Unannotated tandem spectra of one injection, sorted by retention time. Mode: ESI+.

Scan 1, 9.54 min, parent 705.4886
│ m/z │ int [%] │
│ 268.9980 │ 12 │
│ 439.1963 │ 13 │
│ 495.2668 │ 84 │
│ 496.2672 │ 16 │
│ 551.3292 │ 83 │
│ 552.3303 │ 27 │
│ 607.3895 │ 87 │
│ 608.3903 │ 40 │
│ 663.4503 │ 100 │
│ 664.4547 │ 42 │

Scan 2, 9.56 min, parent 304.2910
│ m/z │ int [%] │
│ 91.0532 │ 66 │
│ 130.0090 │ 22 │
│ 184.8852 │ 24 │
│ 185.8878 │ 18 │
│ 201.0002 │ 25 │
│ 212.2370 │ 100 │
│ 213.2446 │ 20 │
│ 223.1350 │ 19 │
│ 261.0387 │ 21 │
│ 302.7414 │ 22 │

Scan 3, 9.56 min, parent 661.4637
│ m/z │ int [%] │
│ 172.9838 │ 36 │
│ 177.1118 │ 39 │
│ 263.1667 │ 42 │
│ 381.2877 │ 37 │
│ 430.8968 │ 41 │
│ 439.1982 │ 55 │
│ 495.2681 │ 74 │
│ 496.2693 │ 100 │
│ 551.3162 │ 67 │
│ 607.3861 │ 42 │

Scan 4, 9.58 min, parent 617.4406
│ m/z │ int [%] │
│ 128.9521 │ 13 │
│ 142.9691 │ 14 │
│ 184.8858 │ 14 │
│ 217.1187 │ 12 │
│ 227.8734 │ 13 │
│ 373.1436 │ 13 │
│ 533.0490 │ 14 │
│ 537.2398 │ 12 │
│ 539.9998 │ 29 │
│ 615.5812 │ 100 │

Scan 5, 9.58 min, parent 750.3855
│ m/z │ int [%] │
│ 425.3007 │ 10 │
│ 431.2844 │ 9 │
│ 508.9037 │ 10 │
│ 670.4753 │ 10 │
│ 709.3754 │ 100 │
│ 709.5549 │ 9 │
│ 710.3793 │ 63 │
│ 711.3792 │ 67 │
│ 712.3850 │ 34 │
│ 713.3895 │ 10 │

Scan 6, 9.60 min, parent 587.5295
│ m/z │ int [%] │
│ 154.9888 │ 75 │
│ 227.0336 │ 75 │
│ 253.9672 │ 68 │
│ 266.8893 │ 70 │
│ 283.2996 │ 76 │
│ 343.1492 │ 100 │
│ 381.2927 │ 69 │
│ 529.8928 │ 85 │
│ 544.1572 │ 75 │
│ 585.4361 │ 77 │

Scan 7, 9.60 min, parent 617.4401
│ m/z │ int [%] │
│ 171.0148 │ 18 │
│ 184.8839 │ 17 │
│ 371.1607 │ 24 │
│ 377.8717 │ 17 │
│ 389.2944 │ 19 │
│ 399.1572 │ 17 │
│ 477.9872 │ 24 │
│ 558.0220 │ 18 │
│ 614.5724 │ 21 │
│ 615.5764 │ 100 │

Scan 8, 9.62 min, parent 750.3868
│ m/z │ int [%] │
│ 130.9903 │ 8 │
│ 186.9928 │ 12 │
│ 197.1589 │ 9 │
│ 227.1986 │ 9 │
│ 254.9824 │ 11 │
│ 293.9956 │ 10 │
│ 709.3764 │ 100 │
│ 710.3827 │ 57 │
│ 711.3806 │ 73 │
│ 712.3853 │ 20 │

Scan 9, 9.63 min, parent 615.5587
│ m/z │ int [%] │
│ 266.8938 │ 100 │
│ 282.2798 │ 69 │
│ 307.2694 │ 76 │
│ 367.2033 │ 73 │
│ 371.1615 │ 76 │
│ 428.7814 │ 69 │
│ 448.3153 │ 73 │
│ 453.1578 │ 73 │
│ 513.3141 │ 72 │
│ 538.4160 │ 68 │

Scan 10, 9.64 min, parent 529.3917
│ m/z │ int [%] │
│ 129.9908 │ 50 │
│ 184.8866 │ 97 │
│ 187.0007 │ 100 │
│ 228.2309 │ 46 │
│ 235.2112 │ 47 │
│ 366.9659 │ 76 │
│ 367.1976 │ 64 │
│ 367.2232 │ 46 │
│ 387.1554 │ 46 │
│ 429.2181 │ 52 │

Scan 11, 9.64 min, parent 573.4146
│ m/z │ int [%] │
│ 162.9972 │ 100 │
│ 262.8731 │ 82 │
│ 267.8834 │ 75 │
│ 293.1473 │ 95 │
│ 317.9506 │ 98 │
│ 346.7761 │ 80 │
│ 373.8701 │ 78 │
│ 432.9257 │ 93 │
│ 442.3523 │ 88 │
│ 491.9734 │ 75 │

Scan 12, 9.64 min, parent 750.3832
│ m/z │ int [%] │
│ 186.9929 │ 13 │
│ 250.2227 │ 8 │
│ 449.7734 │ 10 │
│ 507.9623 │ 8 │
│ 709.3788 │ 100 │
│ 710.3846 │ 66 │
│ 710.4777 │ 12 │
│ 711.3841 │ 51 │
│ 712.3930 │ 26 │
│ 713.3976 │ 9 │

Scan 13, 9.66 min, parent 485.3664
│ m/z │ int [%] │
│ 100.1124 │ 85 │
│ 120.0601 │ 83 │
│ 129.9870 │ 83 │
│ 160.0731 │ 93 │
│ 227.2198 │ 93 │
│ 242.0338 │ 81 │
│ 284.8116 │ 91 │
│ 387.8525 │ 85 │
│ 397.1936 │ 100 │
│ 480.5553 │ 88 │

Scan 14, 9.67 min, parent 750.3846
│ m/z │ int [%] │
│ 227.2048 │ 8 │
│ 268.9956 │ 10 │
│ 442.9216 │ 7 │
│ 445.2180 │ 8 │
│ 548.0802 │ 8 │
│ 709.3820 │ 100 │
│ 710.3829 │ 50 │
│ 711.3820 │ 44 │
│ 712.3762 │ 21 │
│ 713.3981 │ 8 │

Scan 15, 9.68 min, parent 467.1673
│ m/z │ int [%] │
│ 138.0779 │ 10 │
│ 184.8882 │ 10 │
│ 273.0551 │ 10 │
│ 282.9285 │ 9 │
│ 301.2080 │ 13 │
│ 383.3110 │ 10 │
│ 385.1781 │ 100 │
│ 386.1769 │ 35 │
│ 387.1692 │ 11 │
│ 387.2729 │ 10 │

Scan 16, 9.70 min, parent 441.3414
│ m/z │ int [%] │
│ 131.0586 │ 88 │
│ 161.1213 │ 61 │
│ 193.1144 │ 69 │
│ 225.8787 │ 61 │
│ 228.1979 │ 67 │
│ 264.7044 │ 55 │
│ 271.9783 │ 63 │
│ 333.3951 │ 79 │
│ 350.1504 │ 88 │
│ 357.1464 │ 100 │

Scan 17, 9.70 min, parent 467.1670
│ m/z │ int [%] │
│ 128.9567 │ 11 │
│ 140.9765 │ 11 │
│ 186.8814 │ 9 │
│ 301.2095 │ 14 │
│ 302.2117 │ 12 │
│ 357.1321 │ 12 │
│ 385.1796 │ 100 │
│ 386.1840 │ 20 │
│ 387.1769 │ 10 │
│ 421.2751 │ 10 │

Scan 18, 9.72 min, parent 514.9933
│ m/z │ int [%] │
│ 104.9904 │ 36 │
│ 184.8898 │ 33 │
│ 186.9967 │ 100 │
│ 195.1147 │ 13 │
│ 266.8923 │ 18 │
│ 268.9996 │ 64 │
│ 330.9123 │ 14 │
│ 341.2030 │ 14 │
│ 367.2019 │ 13 │
│ 513.4059 │ 16 │

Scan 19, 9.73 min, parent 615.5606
│ m/z │ int [%] │
│ 129.9975 │ 71 │
│ 204.9920 │ 68 │
│ 222.7810 │ 71 │
│ 266.9017 │ 96 │
│ 291.9635 │ 65 │
│ 326.3090 │ 61 │
│ 346.7833 │ 73 │
│ 371.1620 │ 95 │
│ 473.8648 │ 100 │
│ 531.8835 │ 63 │

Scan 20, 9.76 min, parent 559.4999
│ m/z │ int [%] │
│ 184.8940 │ 34 │
│ 228.9850 │ 100 │
│ 284.8046 │ 37 │
│ 348.9194 │ 36 │
│ 396.1714 │ 37 │
│ 404.3550 │ 38 │
│ 441.2739 │ 36 │
│ 522.3646 │ 35 │
│ 557.4544 │ 40 │
│ 557.5113 │ 78 │

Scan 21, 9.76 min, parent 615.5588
│ m/z │ int [%] │
│ 104.9909 │ 52 │
│ 268.9958 │ 54 │
│ 277.1746 │ 43 │
│ 332.9377 │ 46 │
│ 344.1223 │ 45 │
│ 371.1696 │ 100 │
│ 377.9415 │ 46 │
│ 497.2805 │ 54 │
│ 532.3884 │ 42 │
│ 613.4129 │ 54 │

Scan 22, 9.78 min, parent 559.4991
│ m/z │ int [%] │
│ 228.9823 │ 100 │
│ 268.7085 │ 49 │
│ 308.9063 │ 60 │
│ 411.1772 │ 55 │
│ 459.2802 │ 68 │
│ 463.2329 │ 55 │
│ 473.3386 │ 65 │
│ 553.3527 │ 49 │
│ 557.4366 │ 70 │
│ 557.5103 │ 75 │

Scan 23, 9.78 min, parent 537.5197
│ m/z │ int [%] │
│ 104.9896 │ 21 │
│ 129.9839 │ 28 │
│ 186.9902 │ 36 │
│ 214.1169 │ 11 │
│ 265.8411 │ 11 │
│ 268.9947 │ 17 │
│ 281.2912 │ 20 │
│ 282.2794 │ 100 │
│ 299.3082 │ 27 │
│ 371.1574 │ 19 │

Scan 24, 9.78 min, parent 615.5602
│ m/z │ int [%] │
│ 129.9884 │ 45 │
│ 186.9275 │ 52 │
│ 186.9922 │ 92 │
│ 236.9894 │ 48 │
│ 268.9964 │ 100 │
│ 283.2896 │ 45 │
│ 300.3179 │ 48 │
│ 308.8853 │ 52 │
│ 311.3261 │ 57 │
│ 371.1692 │ 85 │

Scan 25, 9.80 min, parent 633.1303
│ m/z │ int [%] │
│ 223.0696 │ 32 │
│ 225.0558 │ 32 │
│ 355.0728 │ 32 │
│ 356.0814 │ 26 │
│ 357.0695 │ 26 │
│ 385.1786 │ 100 │
│ 386.1882 │ 29 │
│ 545.4161 │ 29 │
│ 631.4338 │ 28 │
│ 631.4650 │ 28 │

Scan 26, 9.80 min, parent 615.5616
│ m/z │ int [%] │
│ 186.9948 │ 68 │
│ 330.8659 │ 69 │
│ 347.8698 │ 77 │
│ 354.8962 │ 65 │
│ 371.1592 │ 100 │
│ 385.1864 │ 65 │
│ 430.8971 │ 67 │
│ 489.8899 │ 71 │
│ 611.4225 │ 69 │
│ 612.4260 │ 77 │

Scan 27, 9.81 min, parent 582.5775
│ m/z │ int [%] │
│ 187.0004 │ 7 │
│ 281.2971 │ 37 │
│ 281.3354 │ 8 │
│ 282.2796 │ 100 │
│ 283.2854 │ 16 │
│ 284.2851 │ 7 │
│ 299.3080 │ 35 │
│ 300.3087 │ 23 │
│ 537.5372 │ 17 │
│ 538.5382 │ 7 │

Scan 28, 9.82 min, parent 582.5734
│ m/z │ int [%] │
│ 126.1226 │ 4 │
│ 280.2560 │ 5 │
│ 281.2956 │ 24 │
│ 282.2799 │ 100 │
│ 283.2822 │ 17 │
│ 299.3066 │ 34 │
│ 300.3149 │ 7 │
│ 521.5317 │ 4 │
│ 537.5381 │ 21 │
│ 538.5355 │ 7 │

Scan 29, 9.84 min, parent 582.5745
│ m/z │ int [%] │
│ 184.8834 │ 4 │
│ 281.2965 │ 23 │
│ 282.2802 │ 100 │
│ 283.2829 │ 24 │
│ 284.2899 │ 4 │
│ 299.3076 │ 35 │
│ 300.3099 │ 6 │
│ 300.3642 │ 4 │
│ 537.5356 │ 15 │
│ 538.5314 │ 14 │

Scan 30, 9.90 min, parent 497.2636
│ m/z │ int [%] │
│ 202.9133 │ 27 │
│ 227.0039 │ 22 │
│ 260.8619 │ 23 │
│ 317.1072 │ 24 │
│ 333.1120 │ 24 │
│ 355.1544 │ 20 │
│ 375.3212 │ 20 │
│ 441.2151 │ 100 │
│ 442.2175 │ 28 │
│ 450.9594 │ 24 │

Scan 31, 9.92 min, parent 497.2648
│ m/z │ int [%] │
│ 133.0880 │ 13 │
│ 162.9007 │ 12 │
│ 244.9473 │ 12 │
│ 281.2484 │ 13 │
│ 294.2140 │ 13 │
│ 357.1349 │ 13 │
│ 385.1564 │ 17 │
│ 441.2192 │ 100 │
│ 442.2174 │ 48 │
│ 495.3314 │ 13 │

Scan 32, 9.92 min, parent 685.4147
│ m/z │ int [%] │
│ 519.2585 │ 100 │
│ 520.2617 │ 46 │
│ 521.2685 │ 11 │
│ 552.3245 │ 3 │
│ 601.2606 │ 3 │
│ 683.2592 │ 6 │

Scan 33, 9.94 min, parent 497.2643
│ m/z │ int [%] │
│ 129.9845 │ 18 │
│ 229.1706 │ 19 │
│ 289.2212 │ 17 │
│ 359.6844 │ 17 │
│ 365.1699 │ 18 │
│ 441.2151 │ 100 │
│ 441.9716 │ 18 │
│ 442.2144 │ 45 │
│ 494.5525 │ 20 │
│ 495.5811 │ 22 │

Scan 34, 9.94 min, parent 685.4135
│ m/z │ int [%] │
│ 519.2590 │ 100 │
│ 519.3525 │ 4 │
│ 520.2612 │ 39 │
│ 521.2590 │ 10 │
│ 683.2685 │ 4 │

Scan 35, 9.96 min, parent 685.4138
│ m/z │ int [%] │
│ 519.2598 │ 100 │
│ 520.2634 │ 27 │
│ 521.2579 │ 4 │
│ 683.4345 │ 3 │

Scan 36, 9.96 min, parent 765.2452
│ m/z │ int [%] │
│ 129.9863 │ 14 │
│ 519.2628 │ 100 │
│ 520.2617 │ 53 │
│ 601.2733 │ 20 │
│ 683.2689 │ 38 │
│ 683.3485 │ 14 │
│ 684.2535 │ 14 │
│ 685.4324 │ 59 │
│ 686.4299 │ 28 │
│ 686.4702 │ 14 │

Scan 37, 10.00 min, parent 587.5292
│ m/z │ int [%] │
│ 70.9471 │ 55 │
│ 117.0914 │ 55 │
│ 282.2837 │ 76 │
│ 300.2967 │ 89 │
│ 339.0475 │ 55 │
│ 343.1535 │ 64 │
│ 486.2615 │ 51 │
│ 519.2477 │ 100 │
│ 531.9673 │ 57 │
│ 585.5112 │ 73 │

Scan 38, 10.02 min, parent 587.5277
│ m/z │ int [%] │
│ 184.8907 │ 76 │
│ 238.7565 │ 58 │
│ 267.8947 │ 70 │
│ 283.2913 │ 100 │
│ 285.2885 │ 74 │
│ 316.9272 │ 65 │
│ 366.8027 │ 91 │
│ 502.9069 │ 64 │
│ 519.2664 │ 76 │
│ 584.4035 │ 60 │

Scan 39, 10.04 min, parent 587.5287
│ m/z │ int [%] │
│ 266.8833 │ 69 │
│ 283.2824 │ 90 │
│ 284.3017 │ 63 │
│ 291.8951 │ 67 │
│ 299.3082 │ 58 │
│ 300.3145 │ 100 │
│ 386.1782 │ 63 │
│ 543.3698 │ 61 │
│ 585.3834 │ 83 │
│ 585.4178 │ 64 │

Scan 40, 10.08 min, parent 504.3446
│ m/z │ int [%] │
│ 235.0534 │ 70 │
│ 236.0550 │ 22 │
│ 291.1192 │ 53 │
│ 292.1250 │ 22 │
│ 347.1786 │ 100 │
│ 348.1823 │ 33 │
│ 403.2399 │ 22 │
│ 404.2389 │ 19 │
│ 459.2985 │ 21 │
│ 502.3734 │ 16 │

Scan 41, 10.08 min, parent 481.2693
│ m/z │ int [%] │
│ 185.8825 │ 85 │
│ 202.7775 │ 85 │
│ 231.0819 │ 76 │
│ 236.9855 │ 89 │
│ 237.9888 │ 83 │
│ 295.1325 │ 92 │
│ 341.1778 │ 80 │
│ 392.9407 │ 77 │
│ 399.1915 │ 82 │
│ 479.3311 │ 100 │

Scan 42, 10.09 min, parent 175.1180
│ m/z │ int [%] │
│ 81.9718 │ 18 │
│ 119.0685 │ 17 │
│ 131.0585 │ 27 │
│ 132.0678 │ 100 │
│ 145.0721 │ 26 │
│ 145.0982 │ 18 │
│ 146.0928 │ 18 │
│ 158.0952 │ 17 │
│ 160.0956 │ 29 │
│ 171.0928 │ 17 │

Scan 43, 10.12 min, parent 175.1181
│ m/z │ int [%] │
│ 68.1001 │ 15 │
│ 131.0595 │ 30 │
│ 132.0697 │ 100 │
│ 133.0674 │ 28 │
│ 134.0928 │ 16 │
│ 144.0797 │ 15 │
│ 145.0783 │ 52 │
│ 146.0875 │ 19 │
│ 160.0982 │ 40 │
│ 161.1172 │ 17 │

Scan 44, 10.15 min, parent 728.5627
│ m/z │ int [%] │
│ 142.9332 │ 5 │
│ 459.2839 │ 6 │
│ 546.8621 │ 5 │
│ 559.4713 │ 5 │
│ 685.4379 │ 100 │
│ 686.4388 │ 54 │
│ 687.4429 │ 16 │
│ 688.4202 │ 6 │
│ 703.4293 │ 6 │
│ 710.0073 │ 5 │

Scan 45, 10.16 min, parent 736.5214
│ m/z │ int [%] │
│ 184.8917 │ 11 │
│ 211.0123 │ 11 │
│ 211.2117 │ 11 │
│ 418.9975 │ 11 │
│ 428.7866 │ 12 │
│ 519.1075 │ 14 │
│ 698.9913 │ 12 │
│ 718.1207 │ 15 │
│ 733.5413 │ 100 │
│ 734.5396 │ 68 │

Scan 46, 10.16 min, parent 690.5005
│ m/z │ int [%] │
│ 110.8712 │ 33 │
│ 288.7989 │ 30 │
│ 299.0643 │ 38 │
│ 482.0522 │ 31 │
│ 648.6907 │ 31 │
│ 661.5526 │ 31 │
│ 686.4397 │ 100 │
│ 687.4454 │ 80 │
│ 688.4390 │ 56 │
│ 688.9438 │ 33 │

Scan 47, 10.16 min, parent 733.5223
│ m/z │ int [%] │
│ 171.1399 │ 98 │
│ 177.1174 │ 74 │
│ 298.9611 │ 100 │
│ 405.3842 │ 91 │
│ 476.0025 │ 74 │
│ 486.1695 │ 86 │
│ 543.4539 │ 79 │
│ 553.4337 │ 89 │
│ 625.2139 │ 91 │
│ 673.1986 │ 84 │

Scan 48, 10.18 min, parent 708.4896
│ m/z │ int [%] │
│ 439.2045 │ 19 │
│ 495.2642 │ 88 │
│ 496.2706 │ 37 │
│ 551.3266 │ 100 │
│ 552.3343 │ 32 │
│ 607.3893 │ 81 │
│ 608.3921 │ 26 │
│ 663.4547 │ 63 │
│ 664.4536 │ 33 │
│ 665.4602 │ 14 │

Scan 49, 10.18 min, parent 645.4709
│ m/z │ int [%] │
│ 98.0459 │ 87 │
│ 145.0025 │ 79 │
│ 151.1119 │ 77 │
│ 184.8898 │ 86 │
│ 288.1641 │ 77 │
│ 386.1784 │ 76 │
│ 480.1154 │ 81 │
│ 519.2567 │ 100 │
│ 534.1571 │ 77 │
│ 565.1241 │ 81 │

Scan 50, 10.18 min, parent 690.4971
│ m/z │ int [%] │
│ 184.8845 │ 43 │
│ 197.9698 │ 35 │
│ 199.1327 │ 41 │
│ 235.1322 │ 38 │
│ 379.9938 │ 51 │
│ 398.8641 │ 43 │
│ 502.9870 │ 45 │
│ 515.1729 │ 44 │
│ 687.4451 │ 100 │
│ 688.5014 │ 62 │

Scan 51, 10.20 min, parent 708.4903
│ m/z │ int [%] │
│ 495.2661 │ 42 │
│ 496.2648 │ 26 │
│ 551.3260 │ 80 │
│ 552.3274 │ 40 │
│ 607.3887 │ 100 │
│ 608.3907 │ 54 │
│ 609.3995 │ 15 │
│ 663.4542 │ 66 │
│ 664.4532 │ 24 │
│ 665.4563 │ 11 │

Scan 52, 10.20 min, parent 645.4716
│ m/z │ int [%] │
│ 133.0904 │ 33 │
│ 153.0517 │ 37 │
│ 159.1210 │ 31 │
│ 184.8880 │ 56 │
│ 236.9928 │ 31 │
│ 291.9741 │ 31 │
│ 595.3568 │ 31 │
│ 636.1851 │ 34 │
│ 643.4767 │ 100 │
│ 643.5231 │ 44 │

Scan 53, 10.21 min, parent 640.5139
│ m/z │ int [%] │
│ 177.1099 │ 52 │
│ 310.3027 │ 100 │
│ 310.3589 │ 49 │
│ 315.1064 │ 46 │
│ 557.4073 │ 69 │
│ 557.4567 │ 44 │
│ 559.5347 │ 88 │
│ 609.7468 │ 46 │
│ 637.9619 │ 49 │
│ 638.3788 │ 45 │

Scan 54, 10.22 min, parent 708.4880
│ m/z │ int [%] │
│ 439.2032 │ 18 │
│ 495.2672 │ 75 │
│ 496.2632 │ 35 │
│ 551.3266 │ 100 │
│ 552.3300 │ 28 │
│ 553.3324 │ 15 │
│ 607.3889 │ 69 │
│ 608.3900 │ 27 │
│ 663.4536 │ 52 │
│ 664.4555 │ 44 │

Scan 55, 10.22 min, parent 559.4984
│ m/z │ int [%] │
│ 169.1941 │ 3 │
│ 186.9985 │ 3 │
│ 235.2145 │ 4 │
│ 293.9892 │ 5 │
│ 416.1039 │ 3 │
│ 420.8529 │ 3 │
│ 453.1626 │ 5 │
│ 506.6819 │ 3 │
│ 557.1877 │ 4 │
│ 557.4365 │ 100 │

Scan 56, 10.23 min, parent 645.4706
│ m/z │ int [%] │
│ 122.1039 │ 48 │
│ 133.0813 │ 43 │
│ 209.0610 │ 45 │
│ 377.3082 │ 57 │
│ 491.2024 │ 47 │
│ 497.2767 │ 42 │
│ 555.4841 │ 44 │
│ 561.3922 │ 100 │
│ 562.4282 │ 46 │
│ 643.4658 │ 48 │

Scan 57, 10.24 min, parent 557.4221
│ m/z │ int [%] │
│ 186.9960 │ 88 │
│ 208.0532 │ 69 │
│ 221.1521 │ 82 │
│ 299.3119 │ 73 │
│ 372.1733 │ 72 │
│ 408.7824 │ 90 │
│ 469.0258 │ 69 │
│ 479.3403 │ 70 │
│ 519.2568 │ 100 │
│ 537.8682 │ 90 │

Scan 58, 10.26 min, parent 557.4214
│ m/z │ int [%] │
│ 96.0419 │ 54 │
│ 184.8918 │ 100 │
│ 254.2438 │ 49 │
│ 300.2142 │ 54 │
│ 322.9163 │ 48 │
│ 376.6871 │ 46 │
│ 513.5769 │ 46 │
│ 519.2648 │ 86 │
│ 519.3389 │ 51 │
│ 555.6022 │ 45 │

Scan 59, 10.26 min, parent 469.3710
│ m/z │ int [%] │
│ 109.9685 │ 49 │
│ 182.9528 │ 51 │
│ 274.2663 │ 47 │
│ 330.1469 │ 49 │
│ 385.1868 │ 100 │
│ 386.1765 │ 53 │
│ 387.1995 │ 49 │
│ 389.2565 │ 48 │
│ 439.2680 │ 55 │
│ 467.1983 │ 48 │

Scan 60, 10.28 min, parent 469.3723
│ m/z │ int [%] │
│ 119.0666 │ 26 │
│ 124.9376 │ 29 │
│ 156.9938 │ 29 │
│ 184.8828 │ 29 │
│ 212.9815 │ 28 │
│ 227.1754 │ 34 │
│ 304.9811 │ 30 │
│ 321.7321 │ 28 │
│ 333.2727 │ 29 │
│ 385.1768 │ 100 │

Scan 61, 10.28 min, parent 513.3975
│ m/z │ int [%] │
│ 105.0022 │ 36 │
│ 129.9890 │ 70 │
│ 184.8897 │ 100 │
│ 186.9963 │ 37 │
│ 207.8843 │ 36 │
│ 266.8890 │ 67 │
│ 284.1247 │ 40 │
│ 325.3339 │ 37 │
│ 434.7538 │ 44 │
│ 511.4206 │ 40 │

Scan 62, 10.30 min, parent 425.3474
│ m/z │ int [%] │
│ 49.9839 │ 56 │
│ 156.0037 │ 87 │
│ 173.0314 │ 55 │
│ 255.1422 │ 70 │
│ 297.1973 │ 75 │
│ 299.1714 │ 55 │
│ 307.0649 │ 62 │
│ 344.1383 │ 68 │
│ 355.1931 │ 58 │
│ 385.2224 │ 100 │

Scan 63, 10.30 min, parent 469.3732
│ m/z │ int [%] │
│ 104.9879 │ 53 │
│ 137.0940 │ 52 │
│ 184.9948 │ 55 │
│ 254.1394 │ 52 │
│ 329.2373 │ 61 │
│ 363.2889 │ 53 │
│ 385.1911 │ 49 │
│ 386.1852 │ 100 │
│ 387.1893 │ 52 │
│ 453.3712 │ 64 │

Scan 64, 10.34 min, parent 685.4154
│ m/z │ int [%] │
│ 133.0907 │ 43 │
│ 189.0302 │ 50 │
│ 224.8941 │ 44 │
│ 519.2610 │ 100 │
│ 520.2706 │ 65 │
│ 585.5273 │ 53 │
│ 601.4412 │ 56 │
│ 606.2224 │ 53 │
│ 665.4626 │ 46 │
│ 682.8145 │ 44 │

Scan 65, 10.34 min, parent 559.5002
│ m/z │ int [%] │
│ 170.2073 │ 19 │
│ 218.0022 │ 16 │
│ 371.2343 │ 14 │
│ 397.2935 │ 14 │
│ 471.3201 │ 14 │
│ 479.0012 │ 16 │
│ 498.0894 │ 18 │
│ 503.2464 │ 15 │
│ 519.2557 │ 29 │
│ 557.4402 │ 100 │

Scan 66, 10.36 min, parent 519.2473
│ m/z │ int [%] │
│ 104.9898 │ 28 │
│ 162.0519 │ 23 │
│ 307.0963 │ 23 │
│ 357.1534 │ 21 │
│ 359.2516 │ 23 │
│ 437.2177 │ 24 │
│ 439.3386 │ 28 │
│ 453.2350 │ 26 │
│ 473.3250 │ 29 │
│ 517.3774 │ 100 │

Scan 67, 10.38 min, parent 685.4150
│ m/z │ int [%] │
│ 184.8876 │ 42 │
│ 227.1990 │ 45 │
│ 257.2551 │ 50 │
│ 283.2868 │ 43 │
│ 519.2655 │ 75 │
│ 520.1951 │ 43 │
│ 674.4422 │ 48 │
│ 683.4349 │ 100 │
│ 683.4924 │ 99 │
│ 683.5401 │ 54 │

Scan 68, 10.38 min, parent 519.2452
│ m/z │ int [%] │
│ 172.0358 │ 17 │
│ 184.8930 │ 19 │
│ 205.0864 │ 17 │
│ 207.8781 │ 20 │
│ 357.1475 │ 20 │
│ 364.1718 │ 17 │
│ 411.2385 │ 17 │
│ 429.2805 │ 16 │
│ 437.2300 │ 19 │
│ 517.3611 │ 100 │

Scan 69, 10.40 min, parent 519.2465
│ m/z │ int [%] │
│ 104.9980 │ 43 │
│ 129.9934 │ 48 │
│ 184.8903 │ 55 │
│ 307.1099 │ 69 │
│ 358.1509 │ 69 │
│ 363.1786 │ 41 │
│ 419.2337 │ 44 │
│ 438.2905 │ 47 │
│ 503.2328 │ 50 │
│ 517.3644 │ 100 │

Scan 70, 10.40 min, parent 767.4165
│ m/z │ int [%] │
│ 102.1241 │ 9 │
│ 109.9768 │ 9 │
│ 287.1896 │ 9 │
│ 405.1161 │ 9 │
│ 481.0008 │ 11 │
│ 633.4354 │ 10 │
│ 685.4330 │ 100 │
│ 686.4384 │ 82 │
│ 687.4308 │ 17 │
│ 687.4378 │ 20 │

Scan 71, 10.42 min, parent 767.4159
│ m/z │ int [%] │
│ 102.1252 │ 15 │
│ 108.0788 │ 8 │
│ 129.9865 │ 8 │
│ 186.9878 │ 9 │
│ 549.4458 │ 7 │
│ 685.4348 │ 100 │
│ 686.4411 │ 68 │
│ 686.5313 │ 10 │
│ 687.4442 │ 17 │
│ 764.5220 │ 7 │

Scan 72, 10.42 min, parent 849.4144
│ m/z │ int [%] │
│ 104.9929 │ 13 │
│ 151.8561 │ 10 │
│ 157.1257 │ 13 │
│ 179.8192 │ 11 │
│ 376.0003 │ 10 │
│ 453.3028 │ 11 │
│ 685.4343 │ 100 │
│ 686.4391 │ 69 │
│ 687.4315 │ 14 │
│ 763.9998 │ 10 │

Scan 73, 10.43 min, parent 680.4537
│ m/z │ int [%] │
│ 439.2006 │ 26 │
│ 440.2048 │ 20 │
│ 495.2708 │ 100 │
│ 551.3323 │ 98 │
│ 552.3326 │ 30 │
│ 607.3859 │ 85 │
│ 608.3969 │ 32 │
│ 663.4592 │ 86 │
│ 664.4558 │ 46 │
│ 665.4579 │ 17 │

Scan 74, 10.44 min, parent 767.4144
│ m/z │ int [%] │
│ 102.1236 │ 9 │
│ 104.9858 │ 4 │
│ 387.2150 │ 4 │
│ 411.1018 │ 5 │
│ 519.2678 │ 8 │
│ 685.4360 │ 100 │
│ 686.4396 │ 75 │
│ 687.4373 │ 14 │
│ 688.4348 │ 6 │
│ 689.4244 │ 5 │

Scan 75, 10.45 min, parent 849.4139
│ m/z │ int [%] │
│ 104.9967 │ 5 │
│ 106.0009 │ 5 │
│ 186.9969 │ 11 │
│ 188.0036 │ 5 │
│ 685.4385 │ 100 │
│ 685.5283 │ 5 │
│ 686.4379 │ 62 │
│ 687.4435 │ 6 │
│ 688.4503 │ 8 │
│ 704.4441 │ 6 │

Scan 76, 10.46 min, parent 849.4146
│ m/z │ int [%] │
│ 49.9236 │ 4 │
│ 186.9959 │ 9 │
│ 288.1588 │ 4 │
│ 544.9778 │ 3 │
│ 685.4389 │ 100 │
│ 686.4395 │ 49 │
│ 686.5532 │ 5 │
│ 687.4363 │ 14 │
│ 688.4485 │ 5 │

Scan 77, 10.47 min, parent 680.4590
│ m/z │ int [%] │
│ 439.2077 │ 45 │
│ 495.2690 │ 73 │
│ 496.2692 │ 39 │
│ 551.3291 │ 72 │
│ 552.3346 │ 32 │
│ 607.3915 │ 100 │
│ 608.4022 │ 26 │
│ 663.4543 │ 85 │
│ 664.4594 │ 60 │
│ 665.4574 │ 26 │

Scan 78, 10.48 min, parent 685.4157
│ m/z │ int [%] │
│ 496.2691 │ 100 │
│ 665.4672 │ 66 │

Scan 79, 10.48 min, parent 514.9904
│ m/z │ int [%] │
│ 104.9919 │ 55 │
│ 128.9536 │ 16 │
│ 129.9847 │ 16 │
│ 184.8904 │ 25 │
│ 186.9965 │ 100 │
│ 213.0151 │ 14 │
│ 266.8928 │ 17 │
│ 268.9995 │ 53 │
│ 270.0194 │ 22 │
│ 513.4086 │ 22 │

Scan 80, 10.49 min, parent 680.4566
│ m/z │ int [%] │
│ 186.9962 │ 15 │
│ 269.0033 │ 35 │
│ 495.2682 │ 100 │
│ 496.2740 │ 26 │
│ 551.3315 │ 88 │
│ 552.3373 │ 46 │
│ 607.3987 │ 65 │
│ 608.4015 │ 35 │
│ 663.4543 │ 35 │
│ 664.4620 │ 28 │

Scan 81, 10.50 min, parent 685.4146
│ m/z │ int [%] │
│ 519.2632 │ 100 │
│ 553.3367 │ 100 │

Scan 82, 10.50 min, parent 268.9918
│ m/z │ int [%] │
│ 104.9926 │ 100 │
│ 105.0422 │ 5 │
│ 105.9962 │ 17 │
│ 184.8971 │ 9 │
│ 184.9808 │ 9 │
│ 186.9994 │ 39 │
│ 187.1209 │ 9 │
│ 188.9944 │ 7 │
│ 237.1341 │ 9 │
│ 239.1195 │ 7 │

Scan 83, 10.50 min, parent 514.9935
│ m/z │ int [%] │
│ 104.9931 │ 44 │
│ 184.8909 │ 28 │
│ 185.8925 │ 7 │
│ 186.9985 │ 100 │
│ 204.9668 │ 5 │
│ 228.9801 │ 6 │
│ 269.0001 │ 36 │
│ 270.0080 │ 16 │
│ 275.9685 │ 5 │
│ 348.9066 │ 5 │

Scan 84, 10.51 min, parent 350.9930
│ m/z │ int [%] │
│ 104.9923 │ 100 │
│ 105.9944 │ 7 │
│ 107.0038 │ 4 │
│ 142.9453 │ 3 │
│ 184.8921 │ 17 │
│ 185.9000 │ 4 │
│ 186.9984 │ 64 │
│ 187.9989 │ 5 │
│ 269.0021 │ 15 │
│ 270.9995 │ 3 │

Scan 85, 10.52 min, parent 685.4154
│ m/z │ int [%] │
│ 519.2659 │ 100 │
│ 553.3506 │ 63 │
│ 683.4189 │ 58 │
│ 683.4515 │ 67 │

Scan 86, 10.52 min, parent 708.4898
│ m/z │ int [%] │
│ 439.2124 │ 16 │
│ 495.2750 │ 88 │
│ 496.2772 │ 27 │
│ 551.3376 │ 100 │
│ 552.3406 │ 31 │
│ 607.4006 │ 98 │
│ 608.4038 │ 38 │
│ 663.4644 │ 70 │
│ 664.4663 │ 40 │
│ 665.4675 │ 15 │

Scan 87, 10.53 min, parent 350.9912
│ m/z │ int [%] │
│ 75.0152 │ 3 │
│ 104.9933 │ 100 │
│ 105.9963 │ 5 │
│ 184.8932 │ 22 │
│ 186.9989 │ 79 │
│ 188.0019 │ 4 │
│ 269.0060 │ 14 │
│ 270.0027 │ 3 │

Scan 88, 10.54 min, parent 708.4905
│ m/z │ int [%] │
│ 439.2079 │ 22 │
│ 495.2740 │ 100 │
│ 496.2761 │ 24 │
│ 551.3386 │ 98 │
│ 552.3395 │ 32 │
│ 607.4006 │ 95 │
│ 608.4039 │ 36 │
│ 663.4640 │ 79 │
│ 664.4692 │ 39 │
│ 665.4707 │ 11 │

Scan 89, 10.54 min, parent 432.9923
│ m/z │ int [%] │
│ 104.9928 │ 58 │
│ 105.9973 │ 4 │
│ 184.8941 │ 8 │
│ 186.9987 │ 100 │
│ 188.0047 │ 4 │
│ 269.0033 │ 22 │

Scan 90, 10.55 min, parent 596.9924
│ m/z │ int [%] │
│ 104.9933 │ 18 │
│ 184.8924 │ 4 │
│ 186.9993 │ 100 │
│ 266.8995 │ 10 │
│ 268.8909 │ 3 │
│ 269.0033 │ 83 │
│ 270.0072 │ 7 │
│ 351.0087 │ 4 │

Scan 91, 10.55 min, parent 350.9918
│ m/z │ int [%] │
│ 104.9933 │ 100 │
│ 184.1764 │ 4 │
│ 184.8919 │ 9 │
│ 186.9993 │ 94 │
│ 269.0029 │ 16 │

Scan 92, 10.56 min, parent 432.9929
│ m/z │ int [%] │
│ 104.9933 │ 69 │
│ 105.9952 │ 4 │
│ 184.8922 │ 8 │
│ 186.9986 │ 100 │
│ 187.9992 │ 7 │
│ 269.0053 │ 28 │

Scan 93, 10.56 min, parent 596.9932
│ m/z │ int [%] │
│ 104.9925 │ 27 │
│ 106.0024 │ 3 │
│ 184.8928 │ 5 │
│ 186.9993 │ 100 │
│ 188.0060 │ 10 │
│ 266.8983 │ 5 │
│ 269.0043 │ 100 │
│ 270.0065 │ 12 │
│ 351.0076 │ 7 │

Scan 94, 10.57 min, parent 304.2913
│ m/z │ int [%] │
│ 45.0548 │ 6 │
│ 76.9482 │ 8 │
│ 90.9995 │ 8 │
│ 91.0557 │ 26 │
│ 152.1481 │ 7 │
│ 184.8920 │ 7 │
│ 212.2428 │ 100 │
│ 212.7529 │ 7 │
│ 213.2457 │ 11 │
│ 276.1515 │ 7 │

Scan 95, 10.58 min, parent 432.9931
│ m/z │ int [%] │
│ 104.9932 │ 80 │
│ 105.9959 │ 3 │
│ 106.9951 │ 3 │
│ 184.8920 │ 4 │
│ 186.9993 │ 100 │
│ 188.0005 │ 6 │
│ 269.0031 │ 22 │

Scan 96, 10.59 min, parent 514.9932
│ m/z │ int [%] │
│ 104.9932 │ 41 │
│ 186.9989 │ 100 │
│ 188.0028 │ 5 │
│ 269.0034 │ 43 │

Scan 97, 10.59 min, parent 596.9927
│ m/z │ int [%] │
│ 104.9926 │ 22 │
│ 184.8918 │ 3 │
│ 186.9989 │ 100 │
│ 188.0023 │ 5 │
│ 266.8973 │ 4 │
│ 269.0034 │ 70 │
│ 270.0081 │ 6 │
│ 433.0149 │ 4 │

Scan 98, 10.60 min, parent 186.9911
│ m/z │ int [%] │
│ 45.0544 │ 8 │
│ 104.9915 │ 100 │
│ 105.9965 │ 8 │
│ 130.0877 │ 10 │
│ 143.0852 │ 7 │
│ 158.0985 │ 8 │
│ 159.0902 │ 8 │
│ 171.1050 │ 9 │
│ 173.1089 │ 8 │
│ 185.1263 │ 8 │

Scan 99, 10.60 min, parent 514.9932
│ m/z │ int [%] │
│ 104.9921 │ 40 │
│ 186.9985 │ 100 │
│ 188.0003 │ 7 │
│ 269.0020 │ 46 │
│ 270.0040 │ 4 │

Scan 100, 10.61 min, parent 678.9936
│ m/z │ int [%] │
│ 104.9929 │ 9 │
│ 186.9984 │ 62 │
│ 188.0008 │ 4 │
│ 266.8970 │ 4 │
│ 269.0027 │ 100 │
│ 270.0059 │ 8 │
│ 351.0070 │ 5 │
│ 433.0084 │ 13 │
│ 515.0107 │ 3 │

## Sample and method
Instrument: impact
Preparation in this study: Sea surface water extracted on C18 or carbon solid phase; aerosol collected as sea spray; injections of 5-20 uL; reversed-phase LC on Bruker maXis Impact QTOF.
Run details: method: injection 10 uL; material: sea spray aerosol; extract: aerosol headspace collection
Dataset: CAICE CARB C18 Aerosol Headspace Samples Maxis Impact LCMS Runs
Keywords: CAICE
